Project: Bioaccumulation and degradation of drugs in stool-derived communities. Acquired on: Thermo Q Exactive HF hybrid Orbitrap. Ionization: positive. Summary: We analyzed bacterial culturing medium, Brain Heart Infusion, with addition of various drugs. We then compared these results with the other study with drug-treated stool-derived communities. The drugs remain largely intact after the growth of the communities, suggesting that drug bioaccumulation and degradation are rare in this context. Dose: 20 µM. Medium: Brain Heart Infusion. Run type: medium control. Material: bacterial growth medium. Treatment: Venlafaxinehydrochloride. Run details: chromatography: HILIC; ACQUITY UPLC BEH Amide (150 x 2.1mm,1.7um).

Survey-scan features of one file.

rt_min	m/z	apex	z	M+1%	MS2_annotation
0.34	141.959	9.5e7	1	3
0.34	113.964	2.9e7	1	2
0.34	114.092	1.4e7	1	6
0.34	103.956	1.3e7	-	-
0.34	97.969	1.3e7	1	2
0.34	121.966	1.3e7	-	-
0.34	105.954	5.9e6	-	-
0.34	123.965	5.7e6	-	-
0.34	139.963	5.1e6	-	-
0.34	144.982	1.6e8	1	4
0.34	214.090	1.2e8	1	11
0.34	287.889	2.8e7	1	7
0.34	159.969	2.2e7	1	2
0.34	305.900	1.2e7	1	8
0.34	118.086	7.7e6	-	-
0.34	183.989	5.6e6	-	-
0.35	328.916	2.0e7	1	10
0.35	184.986	1.7e7	1	5
0.35	163.133	7.6e6	1	8
0.36	139.988	5.4e6	-	-
0.36	182.985	1.2e8	-	-
0.36	138.995	1.1e7	1	4
0.36	180.990	7.2e6	-	-
0.38	385.246	1.6e7	1	20	C19H37N4S2+
0.40	459.241	7.3e6	1	26
0.40	431.209	6.3e6	-	-
0.40	211.087	4.9e6	1	17
0.41	432.238	5.5e7	1	26
0.41	415.212	2.4e7	1	25
0.41	137.107	1.9e7	-	-	C8H13N2+
0.41	362.290	9.9e6	-	-	C19H40NO5+
0.41	390.321	9.8e6	-	-	C21H44NO5+
0.41	199.113	8.8e6	-	-
0.41	327.253	6.2e6	-	-
0.42	460.270	1.0e7	-	-
0.42	109.076	9.7e7	1	6	C6H9N2+
0.42	110.020	2.8e7	-	-
0.42	123.092	2.1e7	1	7
0.42	461.295	1.2e7	1	27
0.43	211.144	1.2e8	1	12
0.43	197.129	4.8e7	1	10
0.43	278.212	2.4e7	1	20	C17H28NO2+
0.43	328.915	1.9e7	1	10
0.43	352.096	1.3e7	1	15
0.43	287.889	1.1e7	1	7
0.43	102.128	1.0e7	1	7	C6H16N+
0.43	84.081	9.2e6	-	-
0.43	265.097	7.9e6	1	18
0.43	345.053	7.7e6	1	18
0.43	111.092	7.5e6	-	-
0.43	60.045	7.2e6	-	-
0.43	180.102	6.7e6	1	11
0.43	167.118	6.1e6	-	-
0.43	154.990	5.7e6	-	-
0.43	305.899	5.3e6	-	-
0.44	245.129	8.0e7	1	16
0.44	105.037	9.7e6	-	-
0.44	229.101	2.5e7	1	10	C10H17N2O2S+
0.44	156.102	7.9e6	1	10	C8H14NO2+
0.44	144.048	7.7e6	-	-
0.44	284.139	5.3e6	-	-
0.45	152.071	8.8e6	1	9	C8H10NO2+
0.45	153.102	1.3e7	1	8	C8H13N2O+
0.45	165.102	1.2e7	1	9	C9H13N2O+
0.46	132.102	1.6e7	-	-
0.46	74.097	8.9e6	1	5
0.46	118.086	7.9e6	-	-
0.46	338.080	6.2e6	1	15
0.47	142.086	1.0e7	1	7
0.47	144.982	1.9e7	-	-
0.47	96.045	7.1e6	1	6
0.50	241.155	1.1e7	1	12	C12H21N2O3+
0.50	74.097	6.6e6	-	-
0.50	125.071	5.3e6	-	-	C6H9N2O+
0.52	202.144	7.7e6	1	12	C10H20NO3+
0.52	93.037	2.4e7	1	3
0.52	98.512	5.7e6	-	-
0.53	139.087	3.4e7	1	8	C7H11N2O+
0.53	195.113	1.2e7	1	11	C10H15N2O2+
0.53	96.045	5.1e6	-	-	C5H6NO+
0.53	309.087	4.9e6	1	17
0.53	86.060	2.0e7	1	5
0.53	79.022	1.9e7	-	-
0.53	430.201	1.6e7	1	21	C19H32N3O6S+
0.53	227.139	9.6e6	1	11	C11H19N2O3+
0.53	181.097	6.1e6	1	7	C9H13N2O2+
0.54	118.086	8.0e6	-	-
0.54	114.055	7.7e6	1	5	C5H8NO2+
0.55	100.076	1.0e8	1	6
0.55	261.123	1.4e7	1	13	cyclo(tyrosyl-prolyl), C14H16N2O3 [M+H]+
0.55	79.034	6.1e6	-	-
0.55	361.048	5.0e6	1	16
0.56	219.973	4.4e7	1	4
0.56	178.946	1.4e7	-	-
0.56	63.998	1.0e7	-	-
0.57	79.035	1.3e7	-	-
0.58	178.090	5.1e6	-	-
0.59	144.988	2.0e7	-	-
0.60	79.022	5.4e9	1	3
0.60	101.003	5.8e6	-	-
